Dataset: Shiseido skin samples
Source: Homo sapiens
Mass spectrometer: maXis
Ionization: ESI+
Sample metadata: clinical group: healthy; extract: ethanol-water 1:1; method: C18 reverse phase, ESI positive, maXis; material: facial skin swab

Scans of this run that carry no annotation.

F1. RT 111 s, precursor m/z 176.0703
# M/Z;I(rel)
121.096;16
131.003;36
131.979;60
132.041;58
138.965;69
141.045;59
144.980;60
146.960;49
154.056;395
155.052;34
155.977;72
156.974;112
158.006;131
158.974;48
159.006;44
165.054;33
171.042;43
176.070;1000

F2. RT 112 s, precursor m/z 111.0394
# M/Z;I(rel)
74.932;444
79.018;1000
87.012;465
88.023;768
90.866;63
91.027;106
96.013;500
97.027;313

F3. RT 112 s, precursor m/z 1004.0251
# M/Z;I(rel)
84.079;78
545.938;71
728.668;35
740.278;68
789.991;47
833.636;49
851.397;62
868.659;41
885.954;74
902.001;48
922.015;52
943.842;75
943.931;78
943.995;1000
944.157;53
944.499;51
944.989;223
973.419;48

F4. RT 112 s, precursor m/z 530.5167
# M/Z;I(rel)
229.948;274
381.915;407
414.852;360
438.459;360
446.837;377
451.495;486
472.158;277
480.794;421
487.133;291
489.302;277
496.855;257
498.490;1000
500.243;308
507.496;514
507.998;271
519.003;257
519.513;298
520.009;336

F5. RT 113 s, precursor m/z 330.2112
# M/Z;I(rel)
101.051;156
145.085;153
213.884;155
230.928;184
255.068;130
258.894;181
260.893;99
266.912;98
274.885;244
276.885;119
276.909;470
278.903;131
281.891;120
294.919;596
295.933;161
312.929;309
313.189;1000
313.328;104

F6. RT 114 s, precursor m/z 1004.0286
# M/Z;I(rel)
321.939;95
338.926;79
584.834;109
601.908;81
699.654;88
713.951;123
770.176;108
859.793;101
861.593;187
891.183;129
898.576;108
915.048;101
934.110;113
943.889;96
943.993;1000
944.974;223
945.013;135
946.001;101

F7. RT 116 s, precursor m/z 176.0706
# M/Z;I(rel)
100.993;23
106.993;36
117.037;44
119.102;23
132.046;221
137.014;18
139.974;29
140.955;46
141.956;33
145.058;53
154.057;407
156.973;43
157.012;35
158.011;23
158.968;53
159.000;30
167.065;29
176.070;1000

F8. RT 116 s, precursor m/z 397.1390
# M/Z;I(rel)
219.053;57
220.066;22
233.900;22
237.062;54
263.079;122
285.356;20
296.216;22
307.107;149
308.103;22
333.120;28
351.134;1000
352.135;91
353.135;26
387.866;23

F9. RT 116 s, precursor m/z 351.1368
# M/Z;I(rel)
101.060;161
110.070;208
219.064;206
284.862;237
289.093;168
291.875;239
291.895;224
296.868;280
307.100;170
308.906;215
312.878;219
314.880;179
315.965;295
320.904;188
324.906;161
331.897;179
342.887;233
351.142;1000

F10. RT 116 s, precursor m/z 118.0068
# M/Z;I(rel)
95.865;157
106.499;1000

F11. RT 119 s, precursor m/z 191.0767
# M/Z;I(rel)
84.961;113
110.032;146
118.957;164
125.042;182
135.939;103
143.998;140
144.101;203
145.996;101
161.968;35
162.005;654
163.009;258
170.063;166
174.111;122
174.988;285
175.087;51
178.949;177
181.037;90
191.075;1000

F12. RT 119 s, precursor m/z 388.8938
# M/Z;I(rel)
101.057;188
189.058;221
274.892;353
279.830;266
283.264;198
301.843;219
316.852;452
332.858;301
334.874;480
338.894;195
341.230;191
354.886;332
367.883;245
368.877;315
370.870;329
377.887;219
386.897;252
388.892;1000

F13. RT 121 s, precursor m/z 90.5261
# M/Z;I(rel)
79.019;257
79.516;201
88.025;1000

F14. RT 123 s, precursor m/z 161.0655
# M/Z;I(rel)
84.961;60
95.026;22
97.968;14
102.975;17
104.031;24
113.033;22
113.947;13
117.038;52
119.005;11
125.985;11
126.044;78
135.048;23
139.052;307
143.997;59
145.021;19
148.056;100
157.027;20
161.065;1000

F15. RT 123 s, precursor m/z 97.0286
# M/Z;I(rel)
80.925;1000

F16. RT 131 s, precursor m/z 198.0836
# M/Z;I(rel)
95.090;14
130.045;10
132.045;17
139.052;18
141.045;10
145.050;8
154.058;59
156.973;13
167.076;9
174.989;20
175.026;20
176.070;156
181.037;14
181.061;8
189.046;9
193.041;13
194.050;14
198.084;1000

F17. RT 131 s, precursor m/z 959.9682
# M/Z;I(rel)
93.060;19
195.775;19
335.155;47
335.192;37
389.881;53
401.788;61
573.708;36
698.994;35
804.014;106
808.159;56
809.677;133
840.612;72
862.811;79
886.617;56
939.666;19
941.485;94
951.813;31
959.963;1000

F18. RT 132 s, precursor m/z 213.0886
# M/Z;I(rel)
124.971;207
125.989;147
153.956;144
154.049;157
157.016;115
157.920;121
160.056;418
162.000;100
166.928;182
166.985;92
172.975;256
175.027;112
188.978;282
189.971;92
194.913;112
195.107;119
195.162;115
213.088;1000

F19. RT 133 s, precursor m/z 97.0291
# M/Z;I(rel)
89.506;1000

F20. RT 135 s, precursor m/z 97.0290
# M/Z;I(rel)
97.006;1000
97.027;196
97.514;141

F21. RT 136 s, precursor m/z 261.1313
# M/Z;I(rel)
107.085;63
120.080;26
153.051;53
166.928;85
203.911;49
205.898;28
212.913;38
217.787;22
223.927;64
230.928;45
238.058;28
261.131;1000

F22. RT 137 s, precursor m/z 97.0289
# M/Z;I(rel)
78.998;1000

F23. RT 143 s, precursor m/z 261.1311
# M/Z;I(rel)
114.053;25
138.059;30
173.991;32
193.941;23
213.016;26
216.085;28
219.050;26
219.107;16
226.934;32
230.935;65
233.965;16
239.935;32
244.962;22
247.927;32
249.087;13
253.060;26
261.131;1000

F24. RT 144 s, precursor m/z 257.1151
# M/Z;I(rel)
154.052;44
160.062;42
167.064;77
173.066;26
175.026;24
182.065;61
189.046;23
189.078;57
191.077;25
204.083;100
207.053;33
213.085;31
226.094;50
234.948;27
235.102;116
239.153;56
250.080;23
257.114;1000

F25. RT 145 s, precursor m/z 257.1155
# M/Z;I(rel)
102.965;19
141.048;27
152.059;22
160.058;89
167.064;190
182.070;419
189.071;34
193.041;19
198.088;22
204.084;127
205.087;26
219.054;64
223.923;35
226.097;25
229.096;20
235.098;44
239.148;43
257.114;1000

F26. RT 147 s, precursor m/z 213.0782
# M/Z;I(rel)
95.089;84
100.969;95
124.971;114
125.019;80
138.029;166
157.927;66
158.972;119
162.009;99
172.932;66
179.007;93
181.065;77
182.054;104
188.971;66
194.995;95
205.014;257
206.019;144
210.968;89
213.078;1000

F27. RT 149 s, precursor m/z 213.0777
# M/Z;I(rel)
133.088;215
133.979;433
138.034;218
145.954;299
153.956;269
154.955;304
160.042;295
160.991;555
163.964;323
169.053;292
172.967;275
182.059;334
184.941;224
193.978;403
194.939;203
195.129;224
200.945;316
213.078;1000

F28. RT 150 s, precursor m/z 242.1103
# M/Z;I(rel)
133.046;14
154.985;18
160.054;14
176.069;18
183.900;14
189.039;15
189.075;26
196.096;14
198.083;55
202.947;15
207.138;15
220.097;108
221.926;47
222.921;16
222.959;15
231.008;16
239.936;15
242.110;1000

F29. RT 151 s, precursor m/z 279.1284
# M/Z;I(rel)
86.095;33
160.054;53
174.916;34
175.025;35
182.068;50
189.076;48
196.037;33
204.084;197
211.091;71
212.916;49
226.099;103
250.870;35
260.922;53
266.959;42
268.949;44
269.917;37
270.922;77
279.127;1000

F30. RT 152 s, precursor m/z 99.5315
# M/Z;I(rel)
88.024;1000
97.008;240
97.027;471

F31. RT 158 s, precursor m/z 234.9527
# M/Z;I(rel)
173.931;66
175.937;67
177.102;34
190.049;65
191.024;74
191.938;70
198.926;68
199.256;19
199.929;71
201.151;88
207.050;96
208.927;59
215.060;61
216.939;179
217.037;51
217.933;83
224.051;61
234.953;1000

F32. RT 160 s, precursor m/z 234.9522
# M/Z;I(rel)
135.005;181
164.927;152
166.927;141
173.966;72
175.938;192
176.937;192
181.032;41
182.938;26
198.934;202
199.931;104
200.929;170
207.059;48
208.246;33
216.943;680
217.941;189
219.040;89
225.741;37
234.953;1000

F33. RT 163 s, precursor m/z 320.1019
# M/Z;I(rel)
116.989;393
158.998;339
167.067;410
177.997;287
187.078;276
219.099;233
220.103;241
227.071;277
230.081;268
231.104;430
232.933;484
249.115;736
253.039;472
261.084;229
297.124;345
311.100;545
318.176;351
320.106;1000

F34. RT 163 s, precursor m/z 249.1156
# M/Z;I(rel)
114.052;33
115.053;39
121.041;36
154.958;40
159.083;46
174.927;43
187.073;41
189.037;36
190.089;43
204.932;43
205.087;44
219.099;36
227.105;35
229.908;37
230.929;100
230.999;35
233.068;40
249.117;1000

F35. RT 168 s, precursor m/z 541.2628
# M/Z;I(rel)
202.964;59
258.087;45
306.833;40
373.371;47
390.757;56
392.813;44
407.867;42
428.852;45
451.456;49
465.871;43
481.267;99
482.261;56
495.681;44
499.003;43
507.503;73
516.511;49
539.260;178
541.262;1000

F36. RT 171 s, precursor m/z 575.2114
# M/Z;I(rel)
215.086;22
226.084;23
304.832;22
311.874;26
389.849;22
416.118;24
458.282;22
462.150;25
480.776;28
489.123;22
507.789;22
510.866;23
528.140;22
560.989;22
571.312;41
572.323;554
573.329;206
575.210;1000

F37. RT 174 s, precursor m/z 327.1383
# M/Z;I(rel)
89.062;187
183.105;196
187.033;144
194.902;238
230.927;153
233.064;172
238.925;166
247.056;144
251.079;303
269.079;155
277.093;290
290.891;264
294.912;168
297.897;242
304.134;1000
305.093;194
305.887;155
310.918;159

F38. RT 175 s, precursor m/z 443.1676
# M/Z;I(rel)
235.904;141
242.173;123
244.908;147
271.929;166
290.095;159
303.847;129
310.901;113
330.969;162
348.858;116
355.165;120
358.819;119
362.861;131
377.847;159
392.087;110
397.160;155
416.161;112
433.812;129
443.170;1000

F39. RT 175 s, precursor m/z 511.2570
# M/Z;I(rel)
113.089;189
247.936;291
375.783;207
379.824;164
397.823;147
407.446;144
427.328;165
429.149;204
440.756;207
441.269;172
468.708;170
488.804;142
493.253;144
498.495;596
499.143;159
507.497;526
508.012;182
511.254;1000

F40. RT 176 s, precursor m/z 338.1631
# M/Z;I(rel)
144.074;178
166.091;278
177.083;172
212.000;197
215.019;161
220.894;193
238.871;157
257.878;333
302.885;354
308.908;218
310.914;390
311.883;174
317.888;165
318.895;293
320.886;169
329.883;172
336.164;188
338.165;1000

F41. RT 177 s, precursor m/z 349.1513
# M/Z;I(rel)
181.041;52
189.043;77
207.050;51
233.070;218
238.073;26
251.081;141
260.910;26
277.094;249
299.903;24
303.120;67
304.123;37
317.874;24
321.116;26
321.141;30
326.147;1000
326.652;210
327.155;53
328.145;32

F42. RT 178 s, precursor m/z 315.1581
# M/Z;I(rel)
89.061;30
133.087;43
183.074;18
189.042;50
196.086;20
205.090;52
207.055;37
227.103;20
233.069;89
240.115;70
251.080;32
271.132;21
277.099;64
277.911;20
293.146;133
308.901;27
312.930;40
315.157;1000

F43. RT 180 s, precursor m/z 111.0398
# M/Z;I(rel)
75.944;187
81.519;317
90.527;263
97.029;269
99.533;1000
108.970;51

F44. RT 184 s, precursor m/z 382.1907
# M/Z;I(rel)
87.043;71
134.092;88
210.987;68
254.852;86
263.314;82
285.067;76
291.178;87
291.908;77
320.881;79
321.843;63
330.898;64
338.849;91
344.104;64
350.224;67
360.851;70
363.213;128
366.874;69
382.186;1000

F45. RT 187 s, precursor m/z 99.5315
# M/Z;I(rel)
79.017;522
88.023;1000
91.029;99
97.029;466
97.932;21

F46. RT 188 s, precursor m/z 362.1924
# M/Z;I(rel)
87.042;71
89.060;785
102.069;44
107.070;52
124.081;84
131.072;112
133.086;1000
134.090;62
155.100;170
164.111;38
177.112;653
178.112;60
199.124;63
221.137;100
239.149;71
265.166;60
283.175;115
327.207;36

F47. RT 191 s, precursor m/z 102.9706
# M/Z;I(rel)
81.014;196
84.961;1000
88.023;870
97.029;949
99.026;225
102.971;581

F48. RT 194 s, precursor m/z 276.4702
# M/Z;I(rel)
161.065;188
207.048;261
218.101;229
224.995;152
227.099;193
228.927;200
230.925;363
234.952;1000
235.957;279
236.947;209
240.883;177
243.162;234
248.936;227
249.092;147
252.077;263
252.960;352
259.082;197
266.954;528

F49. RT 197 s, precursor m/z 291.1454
# M/Z;I(rel)
89.061;70
111.044;46
189.048;98
190.972;40
196.086;56
207.051;111
218.100;45
232.926;46
233.070;179
246.890;38
251.083;81
251.905;63
259.083;67
262.129;96
270.920;42
277.095;112
287.036;52
291.145;1000

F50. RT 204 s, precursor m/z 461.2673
# M/Z;I(rel)
89.057;601
133.090;985
221.143;1000
243.157;737
269.888;596
277.094;480
283.178;788
292.975;748
297.336;541
326.144;576
332.879;545
378.818;505
384.861;541
406.859;530
406.906;500
439.243;480
450.320;510
459.358;485

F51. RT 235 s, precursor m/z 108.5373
# M/Z;I(rel)
89.509;265
89.960;89
97.514;605
98.514;1000

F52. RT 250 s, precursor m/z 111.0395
# M/Z;I(rel)
81.520;1000
88.024;428
89.510;461
91.028;143
91.321;139
98.512;755
99.531;673
100.155;73

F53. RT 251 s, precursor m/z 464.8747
# M/Z;I(rel)
151.087;289
190.084;300
236.864;307
251.088;345
290.893;431
314.855;300
332.865;452
350.875;536
374.808;485
376.817;305
392.829;289
410.837;790
428.846;1000
446.844;353
446.870;485
447.867;383
455.342;317
464.880;875

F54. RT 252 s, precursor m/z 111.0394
# M/Z;I(rel)
77.987;50
79.019;259
87.003;93
87.120;20
88.022;1000
90.008;92
91.029;190
97.029;494
98.115;21
99.010;83
100.033;109

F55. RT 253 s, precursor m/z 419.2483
# M/Z;I(rel)
191.125;860
195.117;546
266.166;647
277.071;600
301.906;707
332.381;666
359.862;627
360.352;753
360.946;640
361.878;1000
370.893;947
372.880;894
390.886;800
393.356;660
398.213;807
402.105;666
403.698;567
414.868;647

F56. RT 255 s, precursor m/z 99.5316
# M/Z;I(rel)
79.015;174
80.993;78
87.004;107
87.955;22
88.023;651
97.029;1000
98.028;105

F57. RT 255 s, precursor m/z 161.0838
# M/Z;I(rel)
84.960;1000
102.971;281
120.976;145
125.985;829
138.066;207
144.000;688
152.084;271

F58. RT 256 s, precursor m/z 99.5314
# M/Z;I(rel)
79.018;855
87.875;196
88.023;1000
97.007;128
97.027;521

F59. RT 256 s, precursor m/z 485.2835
# M/Z;I(rel)
87.042;58
103.077;165
133.086;67
147.103;52
177.114;79
221.137;44
233.067;54
374.822;43
410.838;43
430.854;53
447.867;49
454.487;42
464.884;52
482.277;79
482.792;80
482.884;72
483.298;51
485.284;1000

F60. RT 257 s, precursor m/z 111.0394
# M/Z;I(rel)
87.001;852
88.022;1000
91.026;475
92.987;233
96.010;589
100.034;396
109.040;183

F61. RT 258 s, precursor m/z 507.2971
# M/Z;I(rel)
89.059;110
103.076;136
133.087;106
134.090;38
147.096;31
151.084;32
177.111;65
191.126;33
207.053;37
271.939;27
437.231;45
488.808;30
498.494;120
498.990;32
504.286;92
504.781;49
505.288;34
507.296;1000

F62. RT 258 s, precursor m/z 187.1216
# M/Z;I(rel)
116.932;358
119.093;113
137.950;572
152.956;660
184.965;843
187.125;1000

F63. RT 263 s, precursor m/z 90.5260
# M/Z;I(rel)
79.018;416
88.023;1000
88.048;29
89.018;87

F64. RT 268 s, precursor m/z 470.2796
# M/Z;I(rel)
103.075;219
147.104;60
161.119;71
225.131;53
228.143;73
263.080;52
274.129;49
373.217;56
391.854;52
396.298;52
396.840;54
415.836;50
432.835;91
449.869;56
467.274;120
467.779;62
468.277;129
470.279;1000

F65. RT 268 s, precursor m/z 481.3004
# M/Z;I(rel)
89.061;1000
103.079;631
131.107;604
132.104;327
133.084;493
177.113;357
191.117;333
213.766;386
232.943;342
247.875;366
248.037;381
249.802;392
311.080;322
382.194;351
446.861;469
463.835;348
464.879;501
478.268;395

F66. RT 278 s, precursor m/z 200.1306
# M/Z;I(rel)
134.059;145
140.959;135
158.968;97
175.994;155
178.154;40
182.121;148
183.173;147
191.128;419
195.832;148
195.908;105
196.053;100
200.131;1000

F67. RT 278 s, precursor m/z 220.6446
# M/Z;I(rel)
90.983;68
105.035;104
157.985;48
160.031;69
184.971;110
187.142;98
191.132;514
191.941;70
196.046;45
197.935;74
198.983;47
200.130;1000
200.188;47
201.136;80
202.126;135
209.135;898
210.138;118
218.138;289

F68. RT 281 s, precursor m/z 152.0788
# M/Z;I(rel)
98.986;539
115.999;389
125.005;577
129.063;952
131.989;115
133.060;558
133.950;163
134.068;312
138.020;1000
139.868;322
141.026;389
141.079;716
143.073;625
147.023;212

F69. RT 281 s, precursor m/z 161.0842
# M/Z;I(rel)
84.961;604
98.978;127
99.032;138
120.057;216
125.986;440
127.093;173
138.993;234
143.995;1000
152.078;199

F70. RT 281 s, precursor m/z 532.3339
# M/Z;I(rel)
87.081;194
103.076;1000
104.078;267
117.092;530
133.086;728
147.102;787
177.111;427
178.116;274
221.146;320
235.153;196
260.160;200
319.161;236
357.861;244
380.847;193
498.498;279
507.498;650
507.998;260
530.275;317

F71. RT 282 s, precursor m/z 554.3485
# M/Z;I(rel)
89.060;205
103.074;1000
117.093;926
133.086;327
147.102;733
148.107;233
177.114;348
191.128;405
289.160;203
319.198;189
324.181;272
394.838;263
411.836;219
467.356;203
516.326;200
537.415;207
551.311;260
552.287;329

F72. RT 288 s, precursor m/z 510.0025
# M/Z;I(rel)
89.061;198
95.052;177
103.074;195
297.855;159
342.928;162
354.188;142
357.184;189
395.485;167
434.770;184
459.300;149
489.804;329
498.503;645
498.991;207
506.826;168
507.496;1000
507.812;185
508.005;178
508.499;194

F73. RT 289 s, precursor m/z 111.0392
# M/Z;I(rel)
79.018;765
88.024;1000
92.987;405
97.025;405

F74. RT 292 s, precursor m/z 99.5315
# M/Z;I(rel)
88.022;1000
97.007;361
97.030;915
